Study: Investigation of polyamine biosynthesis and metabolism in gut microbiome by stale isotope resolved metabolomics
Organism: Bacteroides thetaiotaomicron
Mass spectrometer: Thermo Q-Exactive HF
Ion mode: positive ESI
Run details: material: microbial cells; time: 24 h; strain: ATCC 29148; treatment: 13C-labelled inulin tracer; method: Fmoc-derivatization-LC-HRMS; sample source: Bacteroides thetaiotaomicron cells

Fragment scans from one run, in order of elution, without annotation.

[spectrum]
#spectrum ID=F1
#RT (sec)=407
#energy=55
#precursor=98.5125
56.9431 | 13
56.9656 | 999
65.8822 | 14
68.9528 | 170
70.0659 | 39
71.9527 | 15
72.9378 | 54
81.0706 | 46
87.0046 | 15
90.9483 | 30

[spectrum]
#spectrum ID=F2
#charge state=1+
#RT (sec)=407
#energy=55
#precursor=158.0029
60.9874 | 26
78.9978 | 379
97.0082 | 999
102.0135 | 11
106.9924 | 412
120.0239 | 80
125.0028 | 560
130.0083 | 47
148.0187 | 42

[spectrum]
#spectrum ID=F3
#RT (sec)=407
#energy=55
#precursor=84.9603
52.0085 | 11
56.0503 | 39
56.9656 | 999
57.0705 | 11
67.0550 | 32
70.9812 | 14
71.9526 | 250
84.9603 | 955

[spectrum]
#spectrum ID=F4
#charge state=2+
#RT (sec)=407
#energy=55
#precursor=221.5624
56.9656 | 80
91.0549 | 168
119.0494 | 66
135.0442 | 99
156.9745 | 95
174.9852 | 999
175.9848 | 50
178.0775 | 79
179.0855 | 76
198.0013 | 298

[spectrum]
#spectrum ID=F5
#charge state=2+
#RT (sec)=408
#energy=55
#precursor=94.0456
91.0017 | 577
92.0001 | 188
102.5096 | 176
121.9582 | 648
123.9551 | 209
130.9584 | 864
132.9553 | 241
148.9690 | 999
150.9659 | 404
171.9851 | 262

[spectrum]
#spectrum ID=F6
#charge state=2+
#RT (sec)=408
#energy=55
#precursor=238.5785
56.9656 | 53
84.9604 | 105
121.0651 | 61
171.0447 | 58
178.0779 | 671
179.0858 | 999
180.0887 | 100
189.0549 | 165
242.0813 | 188
260.0921 | 85

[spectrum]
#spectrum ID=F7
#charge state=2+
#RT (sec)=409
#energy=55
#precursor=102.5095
60.9873 | 106
78.9977 | 327
97.0081 | 999
120.0239 | 191
143.0399 | 11

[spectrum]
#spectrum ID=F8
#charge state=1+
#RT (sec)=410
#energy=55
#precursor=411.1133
144.0239 | 105
161.0504 | 230
162.0343 | 287
178.0780 | 540
179.0859 | 999
180.0892 | 110
189.0456 | 124
190.0291 | 117
203.2173 | 103
304.8714 | 68

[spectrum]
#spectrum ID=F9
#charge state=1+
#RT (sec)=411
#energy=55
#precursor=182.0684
152.0623 | 505
153.0703 | 999
154.0735 | 230
154.9076 | 219
169.0650 | 48
169.8948 | 57
175.9849 | 44
176.9816 | 59
180.0846 | 91
182.0685 | 233

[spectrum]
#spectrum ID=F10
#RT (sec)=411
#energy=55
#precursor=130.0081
60.9873 | 67
78.9977 | 244
88.1126 | 46
95.0498 | 17
97.0081 | 999
102.0136 | 33
103.0547 | 63
120.0239 | 261
128.0622 | 19
130.0082 | 16

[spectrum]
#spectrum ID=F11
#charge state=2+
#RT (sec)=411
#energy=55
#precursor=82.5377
55.0551 | 103
56.9657 | 999
67.5107 | 235
71.0299 | 867
72.0287 | 93
76.5159 | 119
80.0352 | 245
82.5378 | 177
100.0251 | 218
121.9582 | 94

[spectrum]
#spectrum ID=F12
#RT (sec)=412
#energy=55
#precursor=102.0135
60.9873 | 131
78.9977 | 316
97.0081 | 999
102.0135 | 18

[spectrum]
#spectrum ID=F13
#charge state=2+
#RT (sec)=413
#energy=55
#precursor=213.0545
56.9656 | 258
70.0658 | 66
72.0815 | 75
84.9603 | 82
86.0971 | 68
116.9862 | 81
172.0281 | 78
178.0778 | 843
179.0859 | 999
180.0889 | 115

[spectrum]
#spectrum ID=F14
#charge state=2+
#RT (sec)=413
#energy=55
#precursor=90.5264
56.9657 | 725
60.9674 | 196
68.6958 | 200
68.9529 | 999
71.3223 | 227
75.9934 | 197
87.0046 | 343
111.0821 | 199
113.9641 | 738
131.9749 | 292

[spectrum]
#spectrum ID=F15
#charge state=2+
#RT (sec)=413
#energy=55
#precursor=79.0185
56.9656 | 583
67.5106 | 107
72.9378 | 51
76.5159 | 170
85.5211 | 82
88.0238 | 68
90.9482 | 50
95.0497 | 156
97.0081 | 999
120.0240 | 155

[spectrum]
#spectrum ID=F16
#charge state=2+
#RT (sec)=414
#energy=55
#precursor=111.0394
68.9529 | 999
68.9979 | 254
70.9426 | 431
86.9935 | 291
96.5314 | 739
100.0248 | 251
105.0038 | 665
105.5367 | 451
107.4766 | 241
208.0121 | 288

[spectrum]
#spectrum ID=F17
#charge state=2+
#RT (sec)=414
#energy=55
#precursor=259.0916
56.0503 | 60
60.0452 | 64
178.0779 | 637
179.0858 | 999
180.0891 | 156
228.2323 | 102
242.0813 | 357
245.0143 | 140
265.0980 | 54
295.1076 | 59

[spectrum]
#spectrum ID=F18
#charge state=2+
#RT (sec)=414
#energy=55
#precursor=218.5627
119.0858 | 90
121.1015 | 136
133.1014 | 119
171.0443 | 149
178.0779 | 777
179.0860 | 845
180.0891 | 107
189.0548 | 339
203.1433 | 999
207.0655 | 120

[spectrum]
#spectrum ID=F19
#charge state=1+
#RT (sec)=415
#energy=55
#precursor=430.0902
134.0393 | 75
144.0238 | 66
146.0394 | 328
162.0345 | 98
178.0779 | 597
179.0858 | 999
180.0274 | 156
180.0894 | 95
181.0110 | 74
190.0112 | 103

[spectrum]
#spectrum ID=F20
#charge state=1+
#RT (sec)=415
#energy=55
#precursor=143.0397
60.9873 | 153
78.9977 | 308
84.9602 | 188
97.0082 | 902
102.0136 | 117
120.0239 | 829
138.0343 | 999

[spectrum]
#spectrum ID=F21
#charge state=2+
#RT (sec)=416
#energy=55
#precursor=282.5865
84.9603 | 219
134.0966 | 348
163.0388 | 511
178.0779 | 808
179.0864 | 999
205.4076 | 233
241.0442 | 290
260.0711 | 237
300.1484 | 287
304.8722 | 223

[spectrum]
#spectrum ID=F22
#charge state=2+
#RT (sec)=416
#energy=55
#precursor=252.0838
120.0811 | 999
121.0844 | 306
178.0779 | 824
179.0860 | 859
182.0498 | 376
182.0926 | 151
184.0455 | 145
240.0658 | 170
281.0924 | 190
299.1030 | 240

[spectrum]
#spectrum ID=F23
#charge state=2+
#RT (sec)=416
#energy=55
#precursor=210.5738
56.9656 | 204
70.0659 | 892
86.0970 | 640
98.0606 | 512
114.0917 | 273
138.1278 | 229
165.0701 | 841
178.0778 | 823
179.0860 | 999
190.1034 | 187

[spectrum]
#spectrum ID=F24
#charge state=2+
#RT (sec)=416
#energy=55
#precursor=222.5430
91.0549 | 155
150.9765 | 111
166.9716 | 150
178.0777 | 160
178.9713 | 999
179.0858 | 165
194.9668 | 119
202.5110 | 120
225.0430 | 636
227.0225 | 256

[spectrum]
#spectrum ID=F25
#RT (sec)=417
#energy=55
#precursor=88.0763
65.9596 | 5
65.9698 | 5
65.9762 | 6
66.9526 | 7
67.9524 | 8
69.0707 | 5
70.0659 | 11
81.1056 | 6
88.0763 | 999

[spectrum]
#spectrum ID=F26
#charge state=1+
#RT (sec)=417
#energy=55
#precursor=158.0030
60.9872 | 29
63.0030 | 13
78.9977 | 371
97.0081 | 999
106.9924 | 379
111.0237 | 13
120.0239 | 96
125.0028 | 550
130.0082 | 46
148.0186 | 40

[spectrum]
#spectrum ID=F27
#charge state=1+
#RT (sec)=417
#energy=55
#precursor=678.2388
70.0659 | 221
84.0814 | 72
135.0533 | 52
178.0779 | 481
179.0860 | 999
180.0892 | 155
220.1059 | 82
279.1795 | 187
304.8735 | 87
390.2121 | 155

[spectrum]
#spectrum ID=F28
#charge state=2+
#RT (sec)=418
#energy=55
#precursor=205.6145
56.9656 | 671
120.0813 | 426
121.0289 | 265
146.0604 | 245
149.0236 | 999
178.0782 | 454
179.0868 | 487
203.8247 | 317
230.1177 | 187
304.8656 | 177

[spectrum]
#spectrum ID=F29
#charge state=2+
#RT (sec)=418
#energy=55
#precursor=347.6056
81.0454 | 38
84.0815 | 48
125.0827 | 32
145.0497 | 40
178.0779 | 541
179.0859 | 999
180.0891 | 95
202.1074 | 36
254.0818 | 30
272.0919 | 103

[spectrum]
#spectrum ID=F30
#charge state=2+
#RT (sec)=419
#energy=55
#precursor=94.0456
91.0018 | 609
92.0002 | 194
102.5097 | 164
121.9582 | 542
123.9552 | 190
130.9585 | 630
132.9555 | 152
148.9690 | 999
150.9659 | 323
171.9848 | 187

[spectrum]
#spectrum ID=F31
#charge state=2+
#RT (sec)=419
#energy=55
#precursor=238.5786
84.9603 | 43
172.0066 | 44
178.0779 | 771
179.0859 | 999
180.0891 | 124
189.0549 | 81
210.0917 | 56
242.0814 | 330
260.0918 | 128
265.0976 | 57

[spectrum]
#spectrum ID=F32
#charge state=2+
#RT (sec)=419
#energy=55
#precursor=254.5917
100.0762 | 206
120.0811 | 224
163.0392 | 999
165.0705 | 285
178.0778 | 272
179.0861 | 396
182.0499 | 586
183.0805 | 231
189.0548 | 196
197.0388 | 191

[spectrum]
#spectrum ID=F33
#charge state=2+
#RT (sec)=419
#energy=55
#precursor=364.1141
70.0659 | 98
84.0815 | 49
132.1023 | 66
146.1179 | 68
178.0780 | 601
179.0859 | 999
180.0891 | 116
257.2674 | 65
301.2935 | 209
392.1883 | 48

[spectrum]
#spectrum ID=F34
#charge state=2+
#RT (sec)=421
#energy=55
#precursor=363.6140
70.0659 | 61
84.0815 | 50
102.0919 | 46
178.0780 | 654
179.0860 | 999
180.0891 | 112
257.2663 | 53
301.2934 | 157
374.1780 | 50
392.1871 | 59

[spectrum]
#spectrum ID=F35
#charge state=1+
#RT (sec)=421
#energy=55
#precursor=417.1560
70.0660 | 12
84.0815 | 11
110.0716 | 38
122.0716 | 38
167.0933 | 11
177.0707 | 13
178.0780 | 610
179.0859 | 999
180.0890 | 92
304.8806 | 29

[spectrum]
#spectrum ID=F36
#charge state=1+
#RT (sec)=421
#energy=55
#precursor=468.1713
70.0659 | 59
156.0813 | 43
178.0779 | 456
179.0859 | 999
180.0892 | 148
203.0611 | 43
228.0925 | 136
229.0771 | 53
246.1031 | 198
290.0934 | 40

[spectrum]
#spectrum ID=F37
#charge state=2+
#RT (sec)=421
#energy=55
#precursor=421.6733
70.0660 | 23
72.0816 | 43
84.0817 | 29
178.0780 | 506
179.0859 | 999
180.0892 | 131
183.0442 | 25
205.5980 | 43
268.0600 | 24
304.8744 | 31

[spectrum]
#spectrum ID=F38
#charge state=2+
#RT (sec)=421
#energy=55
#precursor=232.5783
120.0812 | 558
152.9654 | 277
170.9756 | 211
178.0779 | 680
179.0861 | 999
180.0891 | 165
208.9552 | 959
226.9659 | 237
242.0814 | 254
260.0919 | 141

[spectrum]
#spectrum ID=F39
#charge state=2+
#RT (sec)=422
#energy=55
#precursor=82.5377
55.0550 | 126
56.9656 | 999
58.5054 | 83
67.5106 | 246
71.0298 | 878
76.5159 | 113
79.0185 | 75
80.0351 | 242
82.5378 | 184
100.0247 | 229

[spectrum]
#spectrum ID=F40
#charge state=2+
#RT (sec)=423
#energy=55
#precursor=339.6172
84.0814 | 46
112.1126 | 44
178.0779 | 703
179.0858 | 999
180.0890 | 113
205.0310 | 54
242.0811 | 77
254.0812 | 46
268.1513 | 41
304.8674 | 37

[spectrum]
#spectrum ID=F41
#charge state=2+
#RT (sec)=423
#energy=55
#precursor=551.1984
84.0814 | 82
129.1023 | 32
178.0779 | 386
179.0858 | 999
180.0890 | 119
203.1272 | 36
272.0916 | 58
394.1952 | 28
406.1764 | 40
426.1483 | 45

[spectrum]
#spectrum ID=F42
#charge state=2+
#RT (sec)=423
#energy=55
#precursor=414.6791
70.0660 | 29
84.0815 | 43
174.0343 | 27
178.0779 | 393
179.0858 | 999
180.0891 | 215
181.0922 | 57
202.3757 | 22
202.3848 | 106
304.8734 | 75

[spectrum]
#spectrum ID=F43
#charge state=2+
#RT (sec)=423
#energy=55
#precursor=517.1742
84.0814 | 35
178.0779 | 582
179.0858 | 999
180.0892 | 148
281.1561 | 22
309.1509 | 21
325.1452 | 24
350.1763 | 25
374.1775 | 28
392.1875 | 54

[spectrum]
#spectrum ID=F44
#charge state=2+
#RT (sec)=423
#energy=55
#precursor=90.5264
56.9656 | 376
65.0395 | 228
68.9527 | 885
72.9379 | 285
80.7479 | 202
87.0047 | 481
94.2237 | 195
95.5393 | 196
113.9641 | 999
164.1751 | 215

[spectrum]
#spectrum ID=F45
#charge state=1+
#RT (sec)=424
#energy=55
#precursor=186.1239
56.9656 | 124
69.0706 | 78
70.0659 | 84
84.0815 | 246
85.0403 | 999
88.0222 | 133
112.0761 | 72
113.0350 | 550
141.1023 | 156
169.0973 | 391

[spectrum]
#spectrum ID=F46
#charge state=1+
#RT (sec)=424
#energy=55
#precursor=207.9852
146.0394 | 134
153.0699 | 136
156.9746 | 103
162.0343 | 90
174.9851 | 999
178.0779 | 179
179.0864 | 125
181.0650 | 178
184.9695 | 480
198.0015 | 107

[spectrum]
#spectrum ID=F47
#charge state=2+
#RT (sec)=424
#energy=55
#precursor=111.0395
68.9528 | 940
69.0706 | 325
70.9427 | 285
87.9941 | 229
88.9530 | 333
93.0705 | 257
96.5315 | 999
100.0252 | 315
105.0039 | 638
105.5366 | 471

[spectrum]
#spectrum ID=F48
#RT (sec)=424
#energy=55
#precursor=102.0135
60.9873 | 105
78.9977 | 308
97.0081 | 999
102.0135 | 22

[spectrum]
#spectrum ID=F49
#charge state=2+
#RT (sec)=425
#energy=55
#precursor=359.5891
70.0659 | 49
81.0707 | 100
84.0814 | 95
102.0918 | 60
123.1173 | 66
145.0498 | 102
178.0780 | 695
179.0859 | 999
180.0894 | 86
202.1073 | 78

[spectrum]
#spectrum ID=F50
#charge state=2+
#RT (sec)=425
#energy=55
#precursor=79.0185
56.9656 | 584
67.5106 | 71
76.5159 | 111
79.0220 | 69
85.5211 | 87
88.0238 | 63
95.0497 | 166
97.0082 | 999
113.9642 | 68
120.0240 | 125

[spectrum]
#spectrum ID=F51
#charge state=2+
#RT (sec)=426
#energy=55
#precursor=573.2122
84.0815 | 17
178.0780 | 469
179.0859 | 999
180.0891 | 135
272.0921 | 70
315.1172 | 29
321.1242 | 26
364.1655 | 17
406.1764 | 39
426.1483 | 57

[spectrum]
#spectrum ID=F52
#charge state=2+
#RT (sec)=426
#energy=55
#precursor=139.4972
57.0708 | 350
68.9981 | 225
69.0343 | 999
83.0498 | 729
93.0706 | 466
97.0654 | 349
109.0655 | 298
116.9723 | 233
124.0887 | 613
174.9854 | 501

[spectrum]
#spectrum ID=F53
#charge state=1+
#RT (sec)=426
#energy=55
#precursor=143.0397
60.9874 | 247
65.9294 | 118
78.9977 | 400
80.9899 | 118
84.9606 | 176
97.0081 | 576
102.0135 | 131
120.0238 | 888
128.8320 | 114
138.0343 | 999

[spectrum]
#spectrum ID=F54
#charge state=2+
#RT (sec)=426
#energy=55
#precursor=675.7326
178.0779 | 474
179.0858 | 999
180.0891 | 116
272.0919 | 137
295.1446 | 26
315.1164 | 41
321.1237 | 37
364.1658 | 33
406.1764 | 84
426.1486 | 81

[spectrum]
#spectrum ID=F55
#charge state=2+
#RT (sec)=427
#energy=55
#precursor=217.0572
56.9656 | 141
86.0971 | 401
128.1072 | 92
152.0021 | 115
170.0127 | 348
178.0779 | 489
179.0859 | 999
180.0890 | 140
188.0234 | 98
206.0338 | 75

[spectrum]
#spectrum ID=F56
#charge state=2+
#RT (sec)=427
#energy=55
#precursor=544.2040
112.1125 | 23
155.1181 | 34
178.0779 | 490
179.0859 | 999
180.0891 | 101
202.5429 | 35
304.8684 | 27
325.1454 | 34
374.1772 | 29
392.1872 | 38

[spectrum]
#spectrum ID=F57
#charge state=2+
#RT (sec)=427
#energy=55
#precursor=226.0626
69.0707 | 220
81.0706 | 259
83.0862 | 305
95.0861 | 276
107.0860 | 197
176.0137 | 205
178.0779 | 661
179.0860 | 999
180.0896 | 217
204.0090 | 182

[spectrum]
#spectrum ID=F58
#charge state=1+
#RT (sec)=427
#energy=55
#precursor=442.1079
70.0659 | 49
84.0814 | 78
130.0651 | 32
178.0779 | 789
179.0860 | 999
180.0893 | 184
242.0811 | 36
243.0660 | 26
249.8329 | 26
304.8763 | 25

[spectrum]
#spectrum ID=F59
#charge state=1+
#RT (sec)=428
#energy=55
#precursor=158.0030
60.9873 | 27
63.0029 | 13
78.9977 | 366
97.0081 | 999
102.0135 | 15
106.9924 | 379
120.0239 | 74
125.0028 | 540
130.0081 | 40
148.0188 | 31

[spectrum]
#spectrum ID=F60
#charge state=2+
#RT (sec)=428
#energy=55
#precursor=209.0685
153.0701 | 236
154.0351 | 251
164.0531 | 101
172.0457 | 219
174.9857 | 142
178.0779 | 530
179.0858 | 999
180.0895 | 139
181.0650 | 697
184.9696 | 103

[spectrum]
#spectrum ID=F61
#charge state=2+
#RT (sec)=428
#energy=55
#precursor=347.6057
178.0779 | 615
179.0858 | 999
180.0890 | 109
211.0755 | 44
229.0864 | 40
254.0814 | 40
272.0919 | 138
304.8761 | 34
315.1166 | 40
406.1761 | 25

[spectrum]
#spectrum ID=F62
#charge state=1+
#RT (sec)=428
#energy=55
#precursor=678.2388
135.0530 | 67
149.0690 | 73
178.0779 | 641
179.0861 | 999
180.0892 | 190
204.2203 | 75
220.1060 | 82
272.0920 | 84
279.1793 | 302
390.2109 | 159

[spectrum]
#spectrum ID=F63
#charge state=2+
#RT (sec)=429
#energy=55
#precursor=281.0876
120.0812 | 81
178.0779 | 678
179.0860 | 999
180.0893 | 182
203.3135 | 73
228.0659 | 66
229.0500 | 87
254.0811 | 112
304.8654 | 64
313.1187 | 65

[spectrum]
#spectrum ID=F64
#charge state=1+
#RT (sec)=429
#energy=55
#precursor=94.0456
64.0141 | 100
67.0550 | 486
71.0299 | 307
80.0350 | 154
80.9320 | 347
81.9966 | 204
82.9289 | 153
91.0018 | 999
91.0548 | 278
92.0001 | 193

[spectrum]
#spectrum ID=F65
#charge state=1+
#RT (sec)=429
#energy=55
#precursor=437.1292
68.0502 | 34
84.0815 | 22
156.0239 | 25
166.0978 | 41
174.0345 | 56
178.0780 | 480
179.0860 | 999
180.0896 | 222
181.0924 | 98
214.1342 | 29

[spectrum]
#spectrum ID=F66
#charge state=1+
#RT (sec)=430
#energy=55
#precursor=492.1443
70.0659 | 492
178.0780 | 509
179.0860 | 999
180.0891 | 115
185.1077 | 62
225.0550 | 158
243.0654 | 258
261.0760 | 59
268.0605 | 147
286.0714 | 188

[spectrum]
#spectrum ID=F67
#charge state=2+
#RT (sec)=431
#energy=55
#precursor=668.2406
143.0818 | 29
155.1177 | 42
178.0780 | 557
179.0859 | 999
180.0892 | 144
203.9770 | 33
309.1508 | 22
323.1578 | 23
374.1762 | 29
392.1875 | 27

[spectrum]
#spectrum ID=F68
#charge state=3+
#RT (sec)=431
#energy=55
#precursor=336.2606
81.0706 | 636
84.0816 | 554
102.0919 | 847
123.1171 | 726
143.0942 | 307
145.0498 | 623
179.0858 | 626
202.1077 | 999
203.7411 | 339
283.2635 | 758

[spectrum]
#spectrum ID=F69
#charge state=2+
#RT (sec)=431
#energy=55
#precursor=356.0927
81.0706 | 31
84.0814 | 33
86.0606 | 34
110.0968 | 30
112.1125 | 35
155.1182 | 32
178.0780 | 585
179.0861 | 999
180.0891 | 286
229.0610 | 31

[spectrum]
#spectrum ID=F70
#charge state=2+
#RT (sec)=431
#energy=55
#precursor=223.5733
93.0705 | 165
165.0549 | 79
178.0779 | 798
178.9715 | 181
179.0860 | 999
180.0891 | 128
201.0185 | 83
227.0225 | 74
242.0815 | 367
260.0922 | 175

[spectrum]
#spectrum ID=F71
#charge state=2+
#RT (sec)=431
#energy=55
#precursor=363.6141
178.0780 | 642
179.0860 | 999
180.0891 | 133
202.7101 | 57
281.1552 | 36
299.1664 | 39
309.1501 | 37
350.1777 | 33
374.1767 | 61
392.1876 | 78

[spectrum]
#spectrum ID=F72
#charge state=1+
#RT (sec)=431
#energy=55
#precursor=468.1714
178.0779 | 395
179.0858 | 999
180.0891 | 111
217.0765 | 34
228.0925 | 184
229.0768 | 74
244.0875 | 34
246.1031 | 322
247.0870 | 52
290.0929 | 56

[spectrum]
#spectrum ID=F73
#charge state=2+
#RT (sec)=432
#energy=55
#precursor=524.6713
127.0871 | 27
178.0779 | 426
179.0859 | 999
180.0891 | 219
211.0759 | 21
272.0918 | 70
315.1168 | 26
364.1672 | 18
406.1766 | 38
426.1490 | 50

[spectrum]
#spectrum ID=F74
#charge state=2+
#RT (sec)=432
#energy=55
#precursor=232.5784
151.0328 | 224
152.9653 | 90
178.0779 | 723
179.0860 | 999
180.0892 | 180
203.0979 | 78
208.9552 | 346
242.0815 | 316
260.0920 | 171
304.8785 | 75

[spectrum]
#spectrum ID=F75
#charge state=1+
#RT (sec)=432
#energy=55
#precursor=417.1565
110.0719 | 30
116.0711 | 34
122.0716 | 35
161.1325 | 26
165.0701 | 28
178.0779 | 672
179.0859 | 999
180.0892 | 122
255.2111 | 36
398.3424 | 32

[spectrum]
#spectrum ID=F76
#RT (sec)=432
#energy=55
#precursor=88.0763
70.0659 | 11
80.9791 | 5
88.0763 | 999

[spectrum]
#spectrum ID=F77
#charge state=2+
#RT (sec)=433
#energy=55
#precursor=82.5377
55.0551 | 127
56.9656 | 999
67.5106 | 199
71.0298 | 691
72.0286 | 78
76.5159 | 92
80.0351 | 185
82.5378 | 191
100.0248 | 219
121.9583 | 79

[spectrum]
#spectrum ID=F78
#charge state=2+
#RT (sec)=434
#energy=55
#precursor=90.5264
56.9657 | 432
65.0394 | 266
68.9529 | 999
72.9380 | 176
76.5160 | 135
77.8195 | 135
87.0047 | 280
96.0098 | 127
113.9640 | 866
131.9745 | 282

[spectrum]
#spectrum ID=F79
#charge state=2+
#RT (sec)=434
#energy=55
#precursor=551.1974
84.0815 | 30
178.0779 | 395
179.0858 | 999
180.0891 | 118
272.0919 | 79
295.1459 | 20
315.1164 | 30
394.1948 | 36
406.1768 | 48
426.1479 | 71

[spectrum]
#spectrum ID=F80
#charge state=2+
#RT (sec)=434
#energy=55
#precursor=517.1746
178.0779 | 537
179.0859 | 999
180.0892 | 116
249.0490 | 19
281.1560 | 19
299.1667 | 26
309.1496 | 31
350.1776 | 25
374.1772 | 41
392.1874 | 58

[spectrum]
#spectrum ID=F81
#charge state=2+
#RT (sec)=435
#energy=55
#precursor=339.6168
112.1124 | 39
119.0860 | 45
121.1015 | 59
133.1015 | 43
147.1170 | 51
178.0779 | 652
179.0858 | 999
180.0891 | 108
256.1140 | 37
283.1693 | 55

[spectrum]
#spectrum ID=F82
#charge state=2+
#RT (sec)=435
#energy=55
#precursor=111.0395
55.0551 | 265
68.9529 | 999
70.9425 | 261
86.9933 | 338
96.5313 | 560
100.0249 | 357
105.0037 | 627
105.5365 | 647
106.0046 | 332
205.2565 | 495

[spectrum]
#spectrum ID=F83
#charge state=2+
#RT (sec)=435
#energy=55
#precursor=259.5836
84.0451 | 75
107.0496 | 145
121.0652 | 216
140.0019 | 94
158.0127 | 127
178.0779 | 861
179.0860 | 999
180.0892 | 140
185.0596 | 89
296.0920 | 120

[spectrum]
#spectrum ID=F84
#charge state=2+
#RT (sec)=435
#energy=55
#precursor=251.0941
120.0811 | 112
134.0463 | 53
178.0779 | 739
179.0859 | 999
180.0891 | 108
182.0497 | 210
193.0652 | 61
254.0815 | 56
256.0969 | 317
274.1075 | 180

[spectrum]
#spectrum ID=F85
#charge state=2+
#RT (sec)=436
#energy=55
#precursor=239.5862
84.9604 | 51
158.0492 | 54
160.0282 | 49
178.0779 | 699
179.0861 | 999
180.0891 | 284
185.0601 | 50
187.0755 | 108
231.0653 | 51
256.0967 | 94

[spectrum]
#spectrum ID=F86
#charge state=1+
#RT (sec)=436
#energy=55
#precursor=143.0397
60.9874 | 181
66.0111 | 66
78.9978 | 256
83.9180 | 62
84.9605 | 109
97.0082 | 796
102.0135 | 76
118.1110 | 58
120.0239 | 999
138.0343 | 877

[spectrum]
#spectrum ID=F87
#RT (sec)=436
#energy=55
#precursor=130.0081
60.9873 | 48
78.9977 | 225
88.1127 | 33
97.0081 | 999
102.0136 | 25
111.0238 | 11
120.0239 | 236
130.0083 | 10

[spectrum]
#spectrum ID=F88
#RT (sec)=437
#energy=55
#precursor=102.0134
60.9873 | 116
78.9977 | 319
97.0081 | 999
102.0133 | 20

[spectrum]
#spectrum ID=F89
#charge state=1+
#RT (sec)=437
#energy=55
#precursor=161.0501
78.9977 | 28
91.0548 | 14
97.0081 | 85
105.0703 | 19
118.0446 | 19
119.0858 | 15
120.0240 | 96
136.0551 | 45
138.0343 | 999
161.0503 | 167

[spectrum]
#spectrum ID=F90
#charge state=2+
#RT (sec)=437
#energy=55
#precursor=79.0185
56.9656 | 602
60.9873 | 65
67.5106 | 86
72.9379 | 85
76.5158 | 158
85.5209 | 113
95.0496 | 127
97.0081 | 999
113.9640 | 83
120.0238 | 162

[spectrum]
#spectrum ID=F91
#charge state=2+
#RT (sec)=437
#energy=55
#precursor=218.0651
56.9656 | 90
158.0491 | 95
160.0282 | 59
170.0125 | 102
178.0779 | 801
179.0861 | 999
180.0891 | 182
185.0599 | 76
187.0756 | 138
231.0655 | 71

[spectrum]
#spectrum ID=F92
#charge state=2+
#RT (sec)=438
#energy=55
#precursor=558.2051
178.0779 | 430
179.0858 | 999
180.0891 | 117
203.3895 | 33
272.0919 | 92
315.1161 | 34
321.1241 | 24
364.1661 | 26
406.1759 | 57
426.1483 | 77

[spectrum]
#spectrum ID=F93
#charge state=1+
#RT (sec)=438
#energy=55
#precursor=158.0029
60.9873 | 28
63.0030 | 12
78.9977 | 370
97.0082 | 999
102.0137 | 17
106.9924 | 382
120.0239 | 81
125.0028 | 520
130.0082 | 39
148.0188 | 40

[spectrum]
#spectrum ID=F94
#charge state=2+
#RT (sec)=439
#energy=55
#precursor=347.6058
178.0779 | 619
179.0859 | 999
180.0891 | 105
203.1573 | 23
211.0756 | 37
229.0863 | 28
254.0820 | 32
272.0919 | 139
315.1166 | 42
426.1495 | 30

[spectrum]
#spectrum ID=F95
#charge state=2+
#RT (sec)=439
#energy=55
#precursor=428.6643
84.0814 | 107
126.0916 | 68
178.0779 | 529
179.0859 | 999
180.0892 | 162
187.0755 | 52
231.0659 | 66
282.0766 | 54
300.0866 | 67
382.3390 | 73

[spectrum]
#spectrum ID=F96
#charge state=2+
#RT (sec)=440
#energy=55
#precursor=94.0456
67.0550 | 148
91.0017 | 379
92.0003 | 186
121.9583 | 475
123.9552 | 173
130.9585 | 626
132.9554 | 204
148.9690 | 999
150.9660 | 389
171.9846 | 223

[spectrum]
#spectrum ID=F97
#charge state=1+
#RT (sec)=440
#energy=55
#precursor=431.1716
110.0716 | 60
136.0871 | 25
177.0700 | 12
178.0778 | 617
179.0857 | 999
180.0890 | 75

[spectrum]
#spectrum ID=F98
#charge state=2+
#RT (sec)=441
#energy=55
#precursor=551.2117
84.0814 | 34
178.0779 | 546
179.0858 | 999
180.0891 | 142
299.1664 | 18
309.1505 | 28
325.1454 | 38
374.1778 | 24
392.1872 | 32
426.1488 | 13

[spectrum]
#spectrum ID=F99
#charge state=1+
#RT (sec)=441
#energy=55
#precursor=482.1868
84.0814 | 55
178.0779 | 415
179.0858 | 999
180.0892 | 125
240.0926 | 69
242.1081 | 173
243.0924 | 70
260.1188 | 358
261.1029 | 55
304.1086 | 54

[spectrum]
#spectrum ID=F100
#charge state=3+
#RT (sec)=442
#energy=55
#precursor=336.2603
81.0706 | 460
84.0814 | 306
102.0918 | 837
123.1172 | 468
145.0497 | 366
178.0780 | 184
179.0858 | 558
202.1076 | 528
251.0818 | 999
283.2636 | 448
